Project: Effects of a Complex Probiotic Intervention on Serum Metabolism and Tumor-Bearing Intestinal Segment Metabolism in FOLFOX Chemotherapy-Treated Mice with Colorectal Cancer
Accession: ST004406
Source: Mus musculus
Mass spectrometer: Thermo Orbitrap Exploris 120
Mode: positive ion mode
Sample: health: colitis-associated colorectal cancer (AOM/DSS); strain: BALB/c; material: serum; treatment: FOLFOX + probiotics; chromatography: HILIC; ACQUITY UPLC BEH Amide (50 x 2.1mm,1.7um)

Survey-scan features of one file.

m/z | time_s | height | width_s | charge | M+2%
242.113 | 169 | 1.3e5 | 3 | - | -
177.050 | 169 | 1.1e5 | 5 | - | -
171.113 | 169 | 1.0e5 | 6 | - | -
330.098 | 169 | 8.8e4 | 4 | - | -
289.072 | 169 | 8.4e4 | 4 | - | -
331.061 | 169 | 8.4e4 | 6 | - | -
457.161 | 169 | 7.9e4 | 4 | - | -
346.072 | 169 | 7.7e4 | 6 | - | -
137.107 | 169 | 7.6e4 | 10 | - | -
187.048 | 169 | 7.5e4 | 6 | - | -
292.127 | 169 | 7.1e4 | 4 | - | -
429.210 | 169 | 7.0e4 | 4 | - | -
210.074 | 169 | 6.5e4 | 4 | - | -
124.087 | 169 | 5.2e4 | 10 | - | -
259.115 | 170 | 3.1e6 | 3 | 1 | -
275.089 | 170 | 1.4e6 | 3 | - | -
614.345 | 170 | 9.8e5 | 3 | - | -
158.012 | 170 | 7.7e5 | 14 | - | -
127.098 | 170 | 7.4e5 | 8 | - | -
114.066 | 170 | 5.4e5 | 18 | - | -
278.076 | 170 | 4.5e5 | 3 | - | -
142.035 | 170 | 3.2e5 | 22 | - | -
552.330 | 170 | 3.1e5 | 3 | - | -
241.105 | 170 | 2.6e5 | 3 | - | -
97.076 | 170 | 2.4e5 | 19 | - | -
294.050 | 170 | 2.2e5 | 3 | - | -
318.059 | 170 | 2.1e5 | 6 | 1 | -
446.136 | 170 | 2.0e5 | 6 | - | -
302.085 | 170 | 1.8e5 | 4 | - | -
279.048 | 170 | 1.5e5 | 5 | - | -
163.050 | 170 | 1.4e5 | 14 | - | -
368.229 | 170 | 1.3e5 | 7 | - | -
126.990 | 170 | 1.2e5 | 8 | - | -
197.140 | 170 | 9.5e4 | 6 | - | -
99.055 | 170 | 9.4e4 | 18 | - | -
386.288 | 170 | 8.3e4 | 5 | - | -
379.064 | 170 | 7.6e4 | 6 | - | -
544.172 | 170 | 5.6e4 | 3 | - | -
177.007 | 170 | 5.5e4 | 6 | - | -
195.123 | 170 | 5.4e4 | 10 | - | -
133.032 | 171 | 2.4e6 | 4 | 1 | 4
104.053 | 171 | 1.1e6 | 5 | - | -
165.051 | 171 | 9.1e5 | 23 | - | -
83.060 | 171 | 5.8e5 | 19 | - | -
530.829 | 171 | 3.3e5 | 3 | - | -
103.087 | 171 | 3.3e5 | 3 | - | -
110.071 | 171 | 3.3e5 | 15 | - | -
102.037 | 171 | 3.2e5 | 12 | - | -
124.024 | 171 | 2.5e5 | 14 | - | -
148.043 | 171 | 2.4e5 | 3 | - | -
102.055 | 171 | 2.0e5 | 5 | - | -
595.125 | 171 | 1.4e5 | 2 | - | -
144.066 | 171 | 1.3e5 | 19 | - | -
116.082 | 171 | 1.2e5 | 12 | - | -
216.134 | 171 | 7.3e4 | 8 | - | -
264.062 | 171 | 7.1e4 | 3 | - | -
563.147 | 171 | 7.0e4 | 5 | - | -
473.135 | 171 | 6.8e4 | 7 | - | -
143.995 | 171 | 6.5e4 | 22 | - | -
85.076 | 171 | 6.4e4 | 13 | - | -
428.300 | 172 | 1.3e6 | 3 | - | -
538.350 | 172 | 1.1e6 | 3 | - | -
283.069 | 172 | 7.9e5 | 7 | - | -
89.035 | 172 | 7.3e5 | 14 | - | -
239.100 | 172 | 6.1e5 | 2 | - | -
138.041 | 172 | 5.5e5 | 12 | - | -
256.094 | 172 | 4.7e5 | 5 | - | -
255.074 | 172 | 4.5e5 | 3 | - | -
221.092 | 172 | 3.7e5 | 5 | - | -
144.982 | 172 | 2.6e5 | 12 | - | -
218.092 | 172 | 1.7e5 | 13 | - | -
510.320 | 172 | 1.5e5 | 3 | - | -
155.067 | 172 | 1.3e5 | 11 | - | -
146.980 | 172 | 1.2e5 | 12 | - | -
112.050 | 172 | 9.2e4 | 15 | - | -
246.133 | 172 | 1.4e6 | 3 | - | -
204.995 | 172 | 8.1e5 | 5 | - | -
288.983 | 172 | 3.8e5 | 6 | - | -
217.118 | 172 | 3.3e5 | 4 | - | -
246.022 | 172 | 2.6e5 | 5 | - | -
184.073 | 172 | 2.4e5 | 5 | - | -
525.102 | 172 | 2.2e5 | 3 | - | -
257.116 | 172 | 2.1e5 | 3 | - | -
507.145 | 172 | 2.0e5 | 4 | - | -
585.554 | 172 | 1.8e5 | 5 | 1 | -
761.588 | 172 | 1.7e5 | 5 | - | -
297.121 | 172 | 1.5e5 | 4 | - | -
650.117 | 172 | 1.3e5 | 3 | - | -
145.097 | 172 | 1.1e5 | 8 | - | -
463.195 | 172 | 1.0e5 | 3 | - | -
425.239 | 172 | 9.2e4 | 3 | - | -
781.559 | 172 | 8.9e4 | 4 | 2 | -
219.076 | 172 | 7.5e4 | 4 | - | -
447.221 | 172 | 6.8e4 | 4 | - | -
273.006 | 172 | 6.6e4 | 6 | - | -
1018.151 | 173 | 2.6e6 | 3 | 1 | 37
108.011 | 173 | 2.6e6 | 3 | - | -
1143.166 | 173 | 1.9e6 | 3 | - | -
773.077 | 173 | 1.7e6 | 4 | 1 | 29
127.021 | 173 | 1.3e6 | 3 | - | -
688.587 | 173 | 1.3e6 | 3 | - | -
697.101 | 173 | 1.3e6 | 3 | 1 | -
523.049 | 173 | 1.2e6 | 5 | 1 | 17
768.121 | 173 | 1.2e6 | 3 | 1 | -
395.024 | 173 | 1.1e6 | 5 | - | -
413.997 | 173 | 1.1e6 | 6 | 1 | 14
148.004 | 173 | 1.1e6 | 5 | - | -
813.602 | 173 | 9.0e5 | 3 | - | -
286.122 | 173 | 8.9e5 | 3 | - | -
387.036 | 173 | 8.0e5 | 5 | 2 | -
822.116 | 173 | 7.9e5 | 2 | - | -
398.033 | 173 | 7.9e5 | 4 | - | -
758.569 | 173 | 7.6e5 | 4 | - | -
786.600 | 173 | 6.8e5 | 4 | 1 | 21
518.092 | 173 | 6.7e5 | 3 | - | -
539.021 | 173 | 6.6e5 | 5 | - | -
127.019 | 173 | 6.1e5 | 3 | - | -
163.978 | 173 | 6.0e5 | 5 | - | -
703.575 | 173 | 5.3e5 | 4 | 1 | -
806.569 | 173 | 5.1e5 | 4 | 1 | -
143.048 | 173 | 4.6e5 | 3 | - | -
648.063 | 173 | 4.5e5 | 5 | 1 | 29
496.340 | 173 | 4.4e5 | 5 | 1 | -
810.600 | 173 | 4.2e5 | 4 | 1 | -
524.371 | 173 | 4.0e5 | 4 | 1 | -
270.010 | 173 | 3.9e5 | 5 | - | -
582.546 | 173 | 3.9e5 | 4 | 1 | -
834.604 | 173 | 3.9e5 | 4 | 1 | -
707.563 | 173 | 3.9e5 | 3 | 2 | -
645.055 | 173 | 3.7e5 | 3 | 1 | -
330.010 | 173 | 3.5e5 | 4 | - | -
1023.103 | 173 | 3.5e5 | 3 | 1 | 39
770.069 | 173 | 3.3e5 | 3 | 1 | -
396.023 | 173 | 3.3e5 | 5 | - | -
699.575 | 173 | 3.3e5 | 3 | - | -
832.579 | 173 | 3.0e5 | 3 | 1 | -
700.576 | 173 | 3.0e5 | 3 | - | -
637.070 | 173 | 3.0e5 | 3 | 1 | -
223.006 | 173 | 3.0e5 | 4 | - | -
762.082 | 173 | 2.8e5 | 3 | 2 | -
789.048 | 173 | 2.8e5 | 5 | - | -
895.084 | 173 | 2.8e5 | 3 | 1 | -
388.034 | 173 | 2.7e5 | 5 | 2 | -
457.532 | 173 | 2.5e5 | 4 | - | -
306.994 | 173 | 2.5e5 | 3 | - | -
824.591 | 173 | 2.5e5 | 3 | 2 | -
520.039 | 173 | 2.2e5 | 4 | 1 | -
574.559 | 173 | 2.2e5 | 4 | - | -
914.061 | 173 | 2.1e5 | 5 | 1 | 53
887.097 | 173 | 2.1e5 | 3 | 1 | -
957.590 | 173 | 2.1e5 | 3 | 1 | -
242.132 | 173 | 2.1e5 | 3 | - | -
332.517 | 173 | 1.8e5 | 3 | - | -
541.018 | 173 | 1.8e5 | 5 | - | -
80.964 | 173 | 1.7e5 | 3 | - | -
898.086 | 173 | 1.7e5 | 4 | - | -
731.606 | 173 | 1.7e5 | 3 | - | -
632.160 | 173 | 1.7e5 | 3 | - | -
718.554 | 173 | 1.7e5 | 5 | 1 | -
207.028 | 173 | 1.7e5 | 4 | - | -
575.557 | 173 | 1.6e5 | 3 | - | -
656.047 | 173 | 1.5e5 | 5 | - | -
783.573 | 173 | 1.5e5 | 5 | 1 | -
645.556 | 173 | 1.4e5 | 3 | - | -
700.076 | 173 | 1.2e5 | 3 | - | -
110.007 | 173 | 1.2e5 | 3 | - | -
520.340 | 173 | 1.2e5 | 5 | - | -
314.033 | 173 | 1.1e5 | 4 | - | -
400.030 | 173 | 1.0e5 | 3 | - | -
230.044 | 173 | 9.9e4 | 5 | - | -
1148.114 | 173 | 9.4e4 | 3 | - | -
791.045 | 173 | 9.0e4 | 5 | - | -
1032.088 | 173 | 7.6e4 | 3 | - | -
400.016 | 173 | 7.3e4 | 4 | - | -
553.315 | 174 | 8.8e5 | 3 | - | -
426.285 | 174 | 2.7e5 | 3 | - | -
398.020 | 174 | 2.6e5 | 6 | - | -
395.525 | 174 | 2.6e5 | 5 | 1 | -
708.561 | 174 | 2.6e5 | 3 | - | -
664.031 | 174 | 2.5e5 | 6 | 1 | -
189.018 | 174 | 2.0e5 | 5 | - | -
1039.079 | 174 | 1.7e5 | 3 | - | -
1021.094 | 174 | 1.1e5 | 3 | - | -
583.047 | 174 | 1.1e5 | 4 | - | -
710.568 | 174 | 9.4e4 | 4 | - | -
844.567 | 174 | 8.8e4 | 3 | - | -
968.583 | 174 | 7.9e4 | 3 | 1 | -
290.269 | 174 | 7.1e4 | 18 | - | -
157.097 | 174 | 2.0e6 | 3 | - | -
168.044 | 174 | 1.1e6 | 3 | - | -
274.165 | 174 | 5.6e5 | 3 | - | -
156.077 | 174 | 3.1e5 | 6 | - | -
88.039 | 174 | 2.2e5 | 3 | - | -
143.118 | 174 | 2.1e5 | 3 | - | -
205.999 | 174 | 1.8e5 | 2 | - | -
781.061 | 174 | 1.4e5 | 4 | 1 | -
177.087 | 174 | 1.3e5 | 5 | - | -
279.134 | 174 | 1.3e5 | 5 | - | -
215.096 | 174 | 9.8e4 | 8 | - | -
234.087 | 174 | 8.0e4 | 13 | - | -
171.076 | 175 | 2.7e6 | 4 | 1 | -
267.095 | 175 | 8.5e5 | 3 | - | -
283.069 | 175 | 8.5e5 | 3 | 1 | -
147.113 | 175 | 6.9e5 | 3 | - | -
101.071 | 175 | 5.3e5 | 10 | - | -
425.251 | 175 | 5.2e5 | 3 | - | -
469.047 | 175 | 3.7e5 | 3 | - | -
190.082 | 175 | 3.6e5 | 4 | - | -
244.108 | 175 | 3.2e5 | 5 | - | -
593.539 | 175 | 1.9e5 | 5 | - | -
133.097 | 175 | 1.8e5 | 7 | - | -
136.062 | 175 | 1.6e5 | 15 | - | -
249.098 | 175 | 1.6e5 | 5 | - | -
249.085 | 175 | 1.6e5 | 3 | - | -
70.065 | 175 | 1.6e5 | 17 | - | -
264.095 | 175 | 1.3e5 | 3 | - | -
265.058 | 175 | 1.3e5 | 3 | - | -
236.103 | 175 | 1.2e5 | 8 | - | -
183.076 | 175 | 1.2e5 | 15 | - | -
188.176 | 175 | 1.2e5 | 15 | - | -
74.060 | 175 | 1.1e5 | 38 | - | -
180.087 | 175 | 1.1e5 | 11 | - | -
453.069 | 175 | 1.1e5 | 3 | - | -
115.087 | 175 | 1.0e5 | 5 | - | -
657.046 | 175 | 9.3e4 | 4 | - | -
790.048 | 175 | 8.7e4 | 5 | - | -
300.134 | 175 | 6.7e4 | 12 | - | -
106.086 | 176 | 3.5e6 | 3 | 1 | -
276.101 | 176 | 2.9e6 | 3 | 1 | -
391.102 | 176 | 2.7e6 | 3 | 1 | -
175.119 | 176 | 1.4e6 | 6 | 1 | -
219.026 | 176 | 1.3e6 | 3 | - | -
406.079 | 176 | 1.2e6 | 3 | - | -
120.048 | 176 | 6.7e5 | 12 | - | -
390.105 | 176 | 6.4e5 | 3 | - | -
279.039 | 176 | 6.2e5 | 3 | - | -
344.032 | 176 | 5.6e5 | 4 | - | -
153.088 | 176 | 5.0e5 | 6 | - | -
263.074 | 176 | 4.5e5 | 3 | - | -
168.077 | 176 | 4.3e5 | 10 | - | -
266.054 | 176 | 4.2e5 | 5 | - | -
88.076 | 176 | 3.8e5 | 5 | - | -
250.080 | 176 | 3.3e5 | 4 | - | -
288.144 | 176 | 2.5e5 | 6 | - | -
328.055 | 176 | 2.5e5 | 3 | - | -
430.162 | 176 | 2.0e5 | 5 | - | -
111.017 | 176 | 1.9e5 | 4 | - | -
261.144 | 176 | 1.7e5 | 3 | - | -
279.048 | 176 | 1.4e5 | 6 | - | -
302.063 | 176 | 1.3e5 | 5 | - | -
112.087 | 176 | 1.2e5 | 18 | - | -
386.124 | 176 | 1.2e5 | 4 | - | -
152.071 | 176 | 1.0e5 | 18 | - | -
288.087 | 176 | 9.9e4 | 4 | - | -
191.081 | 176 | 7.8e4 | 5 | - | -
130.159 | 176 | 7.8e4 | 6 | - | -
266.173 | 176 | 7.7e4 | 3 | - | -
170.129 | 176 | 7.6e4 | 6 | - | -
127.123 | 176 | 7.3e4 | 6 | - | -
363.090 | 176 | 6.8e4 | 5 | - | -
346.072 | 176 | 6.4e4 | 5 | - | -
202.180 | 176 | 6.3e4 | 6 | - | -
88.022 | 176 | 6.2e4 | 6 | - | -
154.072 | 176 | 5.8e4 | 4 | - | -
243.095 | 176 | 8.4e5 | 3 | - | -
72.081 | 176 | 7.0e5 | 3 | - | -
298.083 | 176 | 5.8e5 | 3 | - | -
314.057 | 176 | 4.0e5 | 3 | - | -
359.124 | 176 | 3.6e5 | 5 | - | -
157.083 | 176 | 3.4e5 | 6 | - | -
274.274 | 176 | 3.2e5 | 19 | 1 | -
318.059 | 176 | 2.2e5 | 6 | - | -
365.047 | 176 | 2.0e5 | 4 | - | -
595.126 | 176 | 1.9e5 | 3 | - | -
349.073 | 176 | 1.8e5 | 4 | - | -
307.044 | 176 | 1.7e5 | 5 | - | -
286.090 | 176 | 1.5e5 | 4 | - | -
302.085 | 176 | 1.5e5 | 4 | - | -
307.026 | 176 | 1.4e5 | 4 | - | -
323.000 | 176 | 1.4e5 | 4 | - | -
180.049 | 176 | 1.3e5 | 4 | - | -
282.013 | 176 | 9.2e4 | 3 | - | -
158.996 | 176 | 8.6e4 | 5 | - | -
140.068 | 176 | 8.5e4 | 3 | - | -
204.087 | 176 | 7.6e4 | 3 | - | -
291.070 | 176 | 7.4e4 | 4 | - | -
330.098 | 176 | 6.5e4 | 4 | - | -
397.079 | 176 | 6.3e4 | 4 | - | -
292.127 | 176 | 5.7e4 | 3 | - | -
111.066 | 176 | 5.6e4 | 4 | - | -
125.108 | 176 | 5.5e4 | 6 | - | -
472.327 | 177 | 1.8e6 | 2 | 1 | -
260.149 | 177 | 2.7e5 | 8 | - | -
202.039 | 177 | 2.0e5 | 2 | - | -
105.068 | 177 | 1.8e5 | 4 | - | -
511.050 | 177 | 1.3e5 | 3 | - | -
420.016 | 177 | 1.0e5 | 3 | - | -
435.979 | 177 | 8.7e4 | 3 | - | -
216.134 | 177 | 7.7e4 | 6 | - | -
289.071 | 177 | 7.4e4 | 3 | - | -
379.064 | 177 | 5.8e4 | 4 | - | -
85.076 | 177 | 5.5e4 | 5 | - | -
280.103 | 177 | 5.4e4 | 6 | - | -
132.102 | 178 | 2.1e6 | 4 | - | -
453.285 | 178 | 3.6e5 | 3 | - | -
196.023 | 178 | 2.6e5 | 5 | - | -
245.099 | 178 | 2.5e5 | 3 | - | -
169.986 | 178 | 1.4e5 | 4 | - | -
241.093 | 178 | 1.4e5 | 4 | - | -
116.986 | 178 | 1.2e5 | 6 | - | -
185.960 | 178 | 1.2e5 | 4 | - | -
166.051 | 178 | 9.6e4 | 6 | - | -
158.165 | 178 | 7.5e4 | 16 | - | -
280.162 | 178 | 6.4e4 | 7 | - | -
175.985 | 178 | 6.0e4 | 5 | - | -
332.956 | 178 | 6.0e4 | 3 | - | -
308.100 | 178 | 5.8e4 | 4 | - | -
184.090 | 178 | 1.1e6 | 5 | 1 | 6
148.097 | 178 | 8.1e5 | 5 | 1 | -
129.066 | 178 | 5.7e5 | 5 | - | -
262.165 | 178 | 5.5e5 | 4 | 1 | -
227.103 | 178 | 5.1e5 | 10 | - | -
216.054 | 178 | 4.0e5 | 3 | - | -
147.076 | 178 | 3.8e5 | 3 | - | -
145.134 | 178 | 3.4e5 | 4 | - | -
217.118 | 178 | 3.2e5 | 3 | - | -
169.058 | 178 | 3.2e5 | 2 | - | -
119.084 | 178 | 2.3e5 | 4 | - | -
200.077 | 178 | 1.8e5 | 3 | - | -
130.050 | 178 | 1.7e5 | 4 | - | -
234.027 | 178 | 1.4e5 | 4 | - | -
228.098 | 178 | 1.1e5 | 4 | - | -
337.142 | 178 | 1.1e5 | 10 | - | -
225.207 | 178 | 1.1e5 | 19 | - | -
257.081 | 178 | 1.1e5 | 3 | - | -
180.978 | 178 | 9.3e4 | 5 | - | -
321.058 | 178 | 9.3e4 | 4 | - | -
228.196 | 178 | 8.4e4 | 5 | - | -
408.179 | 178 | 7.2e4 | 6 | - | -
288.253 | 178 | 7.2e4 | 3 | - | -
160.097 | 178 | 6.4e4 | 5 | - | -
86.060 | 178 | 5.7e4 | 6 | - | -
92.017 | 178 | 5.0e4 | 5 | - | -
104.107 | 179 | 2.8e6 | 6 | - | -
402.285 | 179 | 8.6e5 | 3 | - | -
375.098 | 179 | 5.9e5 | 6 | - | -
130.097 | 179 | 4.5e5 | 8 | - | -
200.023 | 179 | 3.2e5 | 8 | - | -
446.135 | 179 | 3.0e5 | 6 | - | -
144.138 | 179 | 2.0e5 | 14 | - | -
99.092 | 179 | 1.5e5 | 17 | - | -
304.061 | 179 | 1.4e5 | 6 | - | -
497.319 | 179 | 1.4e5 | 4 | - | -
126.990 | 179 | 9.9e4 | 5 | - | -
182.032 | 179 | 8.5e4 | 6 | - | -
80.050 | 179 | 8.1e4 | 3 | - | -
517.173 | 179 | 7.9e4 | 4 | - | -
143.995 | 179 | 6.0e4 | 5 | - | -
169.067 | 179 | 5.9e4 | 4 | - | -
318.191 | 180 | 5.3e5 | 2 | - | -
98.071 | 180 | 1.9e5 | 4 | - | -
197.140 | 180 | 1.4e5 | 6 | - | -
281.090 | 180 | 1.1e5 | 5 | - | -
530.293 | 180 | 3.4e6 | 2 | - | -
241.155 | 180 | 1.8e6 | 3 | - | -
568.249 | 180 | 1.2e6 | 2 | - | -
145.050 | 180 | 4.8e5 | 3 | - | -
282.067 | 180 | 4.3e5 | 3 | - | -
182.081 | 180 | 4.1e5 | 3 | - | -
121.105 | 180 | 8.6e4 | 4 | - | -
267.110 | 181 | 1.2e6 | 3 | - | -
279.110 | 181 | 1.1e6 | 3 | - | -
205.121 | 181 | 4.3e5 | 3 | - | -
226.084 | 181 | 3.5e5 | 5 | - | -
208.013 | 181 | 1.8e5 | 5 | - | -
387.877 | 181 | 1.3e5 | 3 | - | -
411.876 | 181 | 1.0e5 | 5 | - | -
591.387 | 181 | 8.9e4 | 7 | - | -
547.361 | 181 | 8.0e4 | 7 | - | -
294.929 | 182 | 1.1e6 | 7 | 1 | 14
392.906 | 182 | 1.1e6 | 5 | 1 | 21
389.952 | 182 | 1.1e6 | 4 | - | -
218.943 | 182 | 8.7e5 | 5 | - | -
291.975 | 182 | 6.9e5 | 4 | - | -
139.915 | 182 | 5.9e5 | 5 | - | -
593.070 | 182 | 5.7e5 | 3 | - | -
166.951 | 182 | 5.3e5 | 5 | - | -
490.883 | 182 | 4.5e5 | 4 | - | -
278.952 | 182 | 4.3e5 | 7 | - | -
585.908 | 182 | 3.5e5 | 3 | - | -
201.934 | 182 | 3.5e5 | 5 | - | -
429.887 | 182 | 3.3e5 | 3 | - | -
347.941 | 182 | 3.2e5 | 3 | - | -
179.982 | 182 | 2.8e5 | 4 | - | -
391.950 | 182 | 2.8e5 | 4 | - | -
318.918 | 182 | 2.5e5 | 4 | - | -
474.764 | 182 | 2.4e5 | 5 | - | -
572.741 | 182 | 2.3e5 | 3 | - | -
356.856 | 182 | 2.1e5 | 4 | - | -
520.036 | 182 | 2.0e5 | 3 | - | -
